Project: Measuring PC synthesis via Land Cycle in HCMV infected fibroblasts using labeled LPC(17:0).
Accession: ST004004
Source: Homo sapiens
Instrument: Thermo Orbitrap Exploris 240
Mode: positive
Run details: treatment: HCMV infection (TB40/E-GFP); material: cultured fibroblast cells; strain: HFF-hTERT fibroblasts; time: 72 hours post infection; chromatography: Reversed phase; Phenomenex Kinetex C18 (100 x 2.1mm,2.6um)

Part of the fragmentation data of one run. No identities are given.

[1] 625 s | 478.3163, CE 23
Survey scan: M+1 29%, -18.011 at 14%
478.3188; 92.3 | 466.3266; 88.3 | 228.9719; 100.0 | 119.1116; 81.4 | 71.9370; 80.3
66.0617; 86.8

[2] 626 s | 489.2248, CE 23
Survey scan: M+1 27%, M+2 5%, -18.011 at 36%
489.2250; 100.0 | 446.2721; 0.8 | 433.2515; 2.6 | 418.9945; 0.9 | 377.1890; 2.3
228.9742; 1.0 | 228.9617; 1.9 | 159.9512; 0.8 | 122.8686; 0.8 | 122.0843; 0.8
69.9744; 0.9

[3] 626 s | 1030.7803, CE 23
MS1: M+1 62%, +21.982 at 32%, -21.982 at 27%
774.5381; 100.0 | 773.5286; 3.0 | 760.5239; 15.6 | 746.5084; 71.4 | 731.4977; 28.1
717.4790; 4.0 | 703.4656; 23.4 | 651.5350; 3.5 | 623.5010; 3.4 | 605.4905; 4.4
510.0718; 3.2 | 202.0658; 4.9 | 164.0086; 9.6 | 145.9976; 3.8

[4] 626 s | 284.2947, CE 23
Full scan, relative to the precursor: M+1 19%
284.2944; 100.0

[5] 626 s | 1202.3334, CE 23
430.0888; 36.9 | 429.0882; 71.6 | 415.0359; 22.4 | 359.0283; 39.8 | 356.0703; 43.4
355.0695; 100.0 | 341.0177; 21.5 | 300.0616; 22.2 | 299.0615; 60.9 | 281.0505; 33.3
239.0948; 37.6 | 225.0429; 26.8 | 221.0842; 51.4 | 149.0447; 19.7

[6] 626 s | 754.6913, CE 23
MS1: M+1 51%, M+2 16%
421.8745; 24.9 | 414.0620; 26.1 | 391.3189; 27.7 | 365.3051; 27.8 | 363.2857; 72.9
362.2783; 69.6 | 361.2730; 32.0 | 316.7820; 24.7 | 228.9659; 57.6 | 202.9790; 23.3
189.1544; 26.5 | 184.0733; 52.9 | 130.0326; 25.4 | 102.1279; 100.0

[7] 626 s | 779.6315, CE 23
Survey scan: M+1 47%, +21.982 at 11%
779.6302; 20.2 | 202.0775; 10.5 | 184.0733; 100.0

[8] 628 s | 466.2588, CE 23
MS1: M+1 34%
420.6714; 15.6 | 383.6508; 11.9 | 290.7620; 13.7 | 203.0813; 13.4 | 202.0777; 100.0
92.8597; 12.8 | 69.9485; 12.3

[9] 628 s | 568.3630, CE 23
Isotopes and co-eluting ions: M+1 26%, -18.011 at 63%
321.8520; 14.9 | 203.0818; 16.2 | 202.0779; 100.0 | 147.8971; 14.2 | 71.9074; 13.1
64.9774; 14.2

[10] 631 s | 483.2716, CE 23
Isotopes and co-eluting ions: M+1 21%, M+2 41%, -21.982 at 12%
480.2962; 45.3 | 467.3571; 64.6 | 228.9629; 100.0 | 215.8467; 46.0 | 149.1404; 46.2
133.0862; 46.3 | 116.8825; 40.5 | 106.0174; 43.3 | 80.8783; 44.6

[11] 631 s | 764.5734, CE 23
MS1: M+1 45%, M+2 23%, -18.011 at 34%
664.4581; 5.7 | 608.3942; 3.0 | 184.0733; 100.0 | 102.1277; 22.8

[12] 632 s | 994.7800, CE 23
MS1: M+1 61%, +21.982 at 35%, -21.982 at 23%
752.5604; 6.2 | 738.5389; 100.0 | 724.5246; 7.9 | 710.5073; 27.5 | 695.4963; 27.3
667.4664; 5.7 | 282.0393; 4.2 | 253.0581; 3.9 | 228.9632; 5.5 | 164.0086; 16.2
159.8282; 4.1

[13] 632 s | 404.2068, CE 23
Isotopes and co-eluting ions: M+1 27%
376.5907; 68.6 | 317.3998; 56.6 | 202.0895; 100.0 | 162.4935; 54.6 | 108.3486; 61.0
103.2351; 51.9 | 101.7175; 66.2 | 96.6709; 62.3 | 95.8493; 53.6 | 91.6588; 62.1
88.9641; 54.3

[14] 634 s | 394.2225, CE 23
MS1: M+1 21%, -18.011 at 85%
362.7585; 24.3 | 311.6787; 26.0 | 229.7505; 21.2 | 228.9662; 100.0 | 202.0893; 39.3

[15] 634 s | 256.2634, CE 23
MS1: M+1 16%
256.2632; 100.0

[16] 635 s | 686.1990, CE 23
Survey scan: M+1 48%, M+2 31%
686.2023; 12.4 | 431.0861; 100.0 | 430.0896; 30.7 | 429.0890; 57.3 | 361.0273; 28.3
360.0299; 8.6 | 359.0300; 8.6 | 357.0677; 30.7 | 355.0697; 32.7 | 341.0177; 9.2
239.0956; 16.3 | 225.0430; 11.4 | 221.0843; 13.8 | 73.0468; 13.0

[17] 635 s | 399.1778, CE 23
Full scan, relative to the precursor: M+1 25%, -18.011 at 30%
399.1776; 100.0 | 380.3515; 1.1 | 228.9617; 0.5 | 134.1178; 0.9 | 127.1119; 0.5
116.1070; 1.1

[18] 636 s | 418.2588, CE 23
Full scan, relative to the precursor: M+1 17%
418.2581; 73.0 | 344.7622; 49.9 | 334.4090; 52.8 | 323.2674; 45.1 | 306.9562; 52.4
272.1840; 60.4 | 228.9679; 51.1 | 202.0894; 100.0 | 105.0203; 44.4 | 90.9510; 63.0

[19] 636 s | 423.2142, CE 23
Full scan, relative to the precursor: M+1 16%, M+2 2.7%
423.2138; 100.0 | 419.4768; 0.9 | 396.4315; 1.0 | 394.8387; 0.9 | 367.1692; 1.1
295.3517; 1.1 | 239.8206; 0.9 | 228.9689; 1.6 | 133.0861; 1.2 | 80.9473; 1.0

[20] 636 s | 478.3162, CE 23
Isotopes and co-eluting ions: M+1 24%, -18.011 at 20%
378.2995; 98.7 | 303.2744; 83.8 | 228.9639; 87.2 | 71.0976; 100.0 | 52.0407; 95.8

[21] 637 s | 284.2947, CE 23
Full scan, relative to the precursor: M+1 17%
284.2943; 100.0

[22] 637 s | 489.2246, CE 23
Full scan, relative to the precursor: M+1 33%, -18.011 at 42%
489.2253; 100.0 | 472.6532; 0.9 | 433.2509; 3.1 | 418.9955; 1.4 | 396.2038; 0.9
380.7034; 0.8 | 377.1874; 3.1 | 353.6542; 0.9 | 295.7016; 1.1 | 233.9595; 1.0
228.9678; 1.8 | 144.9224; 0.9 | 110.9389; 0.8 | 98.8834; 0.9

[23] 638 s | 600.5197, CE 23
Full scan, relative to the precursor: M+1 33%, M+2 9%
320.2333; 81.7 | 236.6243; 84.6 | 146.6620; 76.9 | 140.2629; 78.9 | 132.6767; 82.7
123.2012; 89.2 | 118.5121; 75.8 | 98.4923; 79.8 | 93.3810; 77.2 | 90.6222; 82.5
89.0603; 100.0 | 84.1553; 92.7 | 76.1257; 77.1

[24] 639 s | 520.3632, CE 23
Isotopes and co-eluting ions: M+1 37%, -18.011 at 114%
438.4255; 99.3 | 409.0741; 100.0 | 154.9700; 95.4 | 93.0971; 92.1 | 85.8776; 95.0

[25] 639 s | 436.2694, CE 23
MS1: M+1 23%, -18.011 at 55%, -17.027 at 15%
330.0689; 75.2 | 251.3552; 91.0 | 212.2297; 80.3 | 208.5413; 89.0 | 178.3223; 79.8
168.8721; 72.5 | 168.6199; 81.8 | 123.6154; 75.9 | 59.2252; 80.8 | 56.0899; 76.4
54.5887; 100.0 | 51.7303; 92.2

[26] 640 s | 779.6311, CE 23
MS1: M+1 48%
779.6295; 24.6 | 184.0732; 100.0

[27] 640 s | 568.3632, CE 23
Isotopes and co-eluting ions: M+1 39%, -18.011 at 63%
483.2718; 100.0 | 248.0083; 43.7 | 202.0894; 79.9 | 78.0844; 35.6 | 69.0053; 41.2

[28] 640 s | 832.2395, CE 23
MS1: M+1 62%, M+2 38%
572.6630; 6.2 | 503.1079; 8.3 | 489.0543; 9.0 | 429.0888; 16.9 | 415.0372; 9.7
384.1570; 6.0 | 355.0698; 100.0 | 299.0617; 34.7 | 281.0515; 17.5 | 239.0949; 17.7
225.0431; 10.2 | 221.0850; 17.7 | 184.0736; 20.5 | 153.9707; 5.8

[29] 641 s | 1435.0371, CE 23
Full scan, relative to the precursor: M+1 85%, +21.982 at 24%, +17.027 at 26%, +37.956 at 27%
1255.4072; 38.3 | 1021.7552; 52.5 | 743.9550; 35.8 | 673.1160; 31.2 | 618.2003; 33.1
591.5341; 86.8 | 589.5172; 92.5 | 577.5174; 60.5 | 575.5036; 100.0 | 431.8387; 32.9
315.8092; 32.1 | 290.1911; 34.0 | 202.0893; 52.9 | 193.9452; 34.3

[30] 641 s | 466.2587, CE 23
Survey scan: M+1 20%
396.9575; 88.2 | 348.1852; 81.6 | 227.0013; 86.2 | 70.0660; 100.0

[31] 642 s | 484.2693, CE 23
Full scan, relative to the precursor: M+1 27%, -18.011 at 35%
484.2744; 100.0 | 467.3577; 8.7 | 454.8729; 3.8 | 417.3843; 5.2 | 399.1778; 15.5
228.9629; 9.0 | 174.1257; 4.3 | 160.9386; 4.4 | 148.0313; 4.0 | 107.9669; 6.4

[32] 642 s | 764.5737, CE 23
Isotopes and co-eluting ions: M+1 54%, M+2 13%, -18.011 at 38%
664.4564; 4.2 | 388.2927; 7.6 | 387.2895; 4.9 | 202.0894; 3.0 | 184.0732; 100.0
102.1277; 24.3

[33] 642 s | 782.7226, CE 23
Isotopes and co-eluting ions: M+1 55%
723.4903; 29.4 | 599.5007; 29.2 | 570.9979; 17.3 | 547.8732; 17.2 | 539.8097; 17.4
263.2419; 18.4 | 220.2741; 16.9 | 202.0775; 100.0 | 187.0040; 15.3 | 184.0735; 72.0
148.9634; 14.9 | 146.9820; 16.0 | 102.1276; 96.4 | 97.8785; 15.9

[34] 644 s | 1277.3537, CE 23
430.0898; 25.6 | 429.0885; 43.4 | 415.0371; 18.6 | 359.0289; 25.9 | 357.0682; 24.6
356.0704; 41.7 | 355.0701; 100.0 | 300.0634; 19.6 | 299.0618; 57.1 | 281.0511; 30.3
239.0948; 39.0 | 225.0430; 24.2 | 221.0845; 53.8 | 149.0451; 18.7

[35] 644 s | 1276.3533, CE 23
503.1053; 17.6 | 429.0884; 61.1 | 415.0373; 23.6 | 359.0289; 26.5 | 355.0702; 100.0
341.0176; 14.8 | 299.0619; 52.2 | 295.1033; 19.8 | 281.0511; 35.0 | 239.0949; 29.5
225.0433; 23.3 | 221.0845; 51.1 | 202.0778; 14.3 | 149.0451; 20.0

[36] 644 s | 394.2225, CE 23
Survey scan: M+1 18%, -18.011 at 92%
368.7896; 11.8 | 347.2815; 15.1 | 247.0505; 11.9 | 239.9441; 13.5 | 228.9662; 16.8
212.8679; 12.7 | 208.8613; 12.1 | 203.0819; 14.0 | 202.0778; 100.0 | 170.9864; 13.9
126.1447; 13.8 | 76.9625; 11.9

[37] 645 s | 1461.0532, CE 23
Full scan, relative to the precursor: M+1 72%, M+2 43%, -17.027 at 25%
1259.8710; 8.6 | 1058.7616; 7.5 | 604.5399; 8.9 | 603.5343; 100.0 | 591.5302; 11.3
589.5193; 98.8 | 458.1888; 7.2 | 265.2516; 7.1 | 202.0782; 41.3

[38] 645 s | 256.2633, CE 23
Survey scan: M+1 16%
256.2631; 100.0

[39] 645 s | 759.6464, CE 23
759.6461; 100.0 | 504.1083; 2.8 | 503.1081; 1.6 | 430.0890; 3.7 | 429.0887; 2.9
416.0365; 2.3 | 415.0375; 2.0 | 359.0271; 2.3 | 356.0703; 2.1 | 355.0698; 2.6
300.0625; 2.9 | 299.0614; 7.3 | 281.0508; 2.8 | 184.0733; 8.1

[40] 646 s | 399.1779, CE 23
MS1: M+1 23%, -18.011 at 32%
399.1776; 100.0 | 381.3558; 1.1 | 380.3527; 1.0 | 228.9687; 0.6 | 134.1177; 1.6
127.1115; 0.6 | 116.1071; 1.2 | 57.0699; 0.7

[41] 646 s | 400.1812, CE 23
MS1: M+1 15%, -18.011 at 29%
400.1808; 100.0 | 381.3562; 1.7 | 228.9663; 2.3

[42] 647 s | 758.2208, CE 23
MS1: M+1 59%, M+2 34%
758.2213; 32.8 | 503.1071; 94.8 | 429.0880; 64.9 | 415.0360; 22.3 | 359.0280; 24.0
355.0701; 42.6 | 341.0182; 10.7 | 299.0615; 100.0 | 295.1033; 11.8 | 281.0508; 35.9
239.0951; 16.6 | 221.0851; 17.2 | 184.0730; 30.3 | 167.0557; 8.7

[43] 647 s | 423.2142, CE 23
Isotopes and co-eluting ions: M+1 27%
423.2138; 100.0 | 315.1394; 1.0 | 241.0735; 0.9 | 195.8545; 1.0 | 133.0853; 1.0
109.0795; 1.1 | 89.0595; 1.5

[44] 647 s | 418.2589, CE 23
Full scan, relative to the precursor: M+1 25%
271.0567; 54.5 | 268.1137; 47.1 | 228.9692; 100.0 | 228.0780; 50.3 | 136.0251; 49.5
87.0305; 54.6 | 75.8974; 45.4

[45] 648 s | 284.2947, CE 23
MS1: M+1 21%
284.2945; 100.0

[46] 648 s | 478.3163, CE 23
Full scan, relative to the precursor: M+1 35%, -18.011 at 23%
398.9785; 94.8 | 160.7970; 95.3 | 157.0706; 100.0 | 151.9386; 92.7 | 104.0432; 91.5

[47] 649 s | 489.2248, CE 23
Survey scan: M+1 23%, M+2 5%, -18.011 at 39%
489.2251; 100.0 | 445.6788; 0.9 | 433.2487; 2.3 | 377.1866; 1.6 | 351.8196; 0.9
228.9665; 1.7 | 202.0893; 1.7 | 149.8799; 0.9 | 148.0523; 0.8

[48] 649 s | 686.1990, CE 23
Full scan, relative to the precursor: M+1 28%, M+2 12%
686.2011; 16.8 | 643.5884; 9.8 | 431.0859; 100.0 | 430.0879; 37.5 | 429.0883; 43.3
361.0273; 20.6 | 360.0289; 12.7 | 359.0279; 26.4 | 357.0681; 32.6 | 356.0700; 23.8
355.0694; 21.5 | 343.0161; 13.8 | 239.0950; 12.5 | 221.0843; 17.9

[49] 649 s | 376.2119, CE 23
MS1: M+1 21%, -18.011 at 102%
376.2143; 55.0 | 228.9705; 53.0 | 228.9582; 63.1 | 209.0124; 60.4 | 202.0895; 100.0
160.8005; 61.4 | 66.9928; 59.5

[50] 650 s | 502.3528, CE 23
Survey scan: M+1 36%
415.0344; 81.7 | 299.0616; 100.0 | 281.0515; 73.5 | 228.9662; 60.4 | 120.0334; 47.0
71.0305; 50.9 | 63.9529; 53.1

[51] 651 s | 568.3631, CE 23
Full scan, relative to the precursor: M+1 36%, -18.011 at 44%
562.0763; 57.5 | 539.9055; 51.1 | 486.4260; 49.9 | 483.2709; 100.0 | 399.3277; 52.5
332.3339; 52.0 | 287.8546; 49.6 | 189.1284; 42.1 | 189.1161; 46.9

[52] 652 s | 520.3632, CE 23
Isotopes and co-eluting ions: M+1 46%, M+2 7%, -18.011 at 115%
444.1970; 86.1 | 214.9127; 85.7 | 200.1123; 78.4 | 187.2328; 78.9 | 125.8379; 100.0
59.9520; 78.0 | 56.0161; 96.5

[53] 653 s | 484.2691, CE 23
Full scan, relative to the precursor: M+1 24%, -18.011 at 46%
484.2747; 100.0 | 467.3583; 10.5 | 399.1785; 11.3 | 298.7751; 4.0 | 228.9639; 8.5
227.1379; 4.7 | 202.0894; 8.0 | 191.8272; 4.0 | 168.7927; 4.3 | 133.0858; 5.1
115.9197; 4.4 | 107.9668; 4.7 | 89.0599; 4.3 | 56.0028; 4.0

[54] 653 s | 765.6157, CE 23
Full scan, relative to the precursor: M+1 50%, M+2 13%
765.6197; 26.3 | 664.4548; 5.0 | 202.0894; 3.5 | 184.0733; 100.0 | 102.1277; 21.0

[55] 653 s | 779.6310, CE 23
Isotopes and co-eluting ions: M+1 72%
779.6295; 30.4 | 388.2917; 3.5 | 228.9651; 4.9 | 202.0892; 3.8 | 184.0733; 100.0

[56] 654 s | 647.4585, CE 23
647.4579; 100.0 | 272.2444; 1.4 | 234.1780; 1.8 | 228.9701; 1.7 | 190.1816; 1.4
111.1321; 1.4 | 106.0129; 1.3 | 95.9942; 1.2 | 94.8890; 1.8 | 89.0197; 1.5

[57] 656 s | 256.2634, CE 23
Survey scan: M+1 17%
256.2632; 100.0

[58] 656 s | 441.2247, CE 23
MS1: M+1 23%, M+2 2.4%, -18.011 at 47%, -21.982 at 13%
441.2243; 100.0 | 166.0451; 0.5

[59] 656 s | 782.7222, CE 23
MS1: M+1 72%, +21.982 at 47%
735.8663; 18.9 | 723.4912; 23.3 | 599.5014; 23.4 | 433.6671; 20.3 | 419.3518; 21.7
391.3214; 33.0 | 210.7775; 19.9 | 202.0894; 31.6 | 184.0737; 47.3 | 156.0408; 17.0
153.9812; 17.4 | 129.0044; 18.5 | 126.0331; 17.2 | 102.1276; 100.0

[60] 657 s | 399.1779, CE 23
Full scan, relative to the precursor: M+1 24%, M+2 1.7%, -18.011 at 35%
399.1777; 100.0 | 381.3566; 0.7 | 380.3527; 1.2 | 228.9627; 0.6 | 134.1179; 1.5
127.1119; 0.5 | 116.1069; 1.5 | 81.0701; 0.6 | 57.0699; 0.8
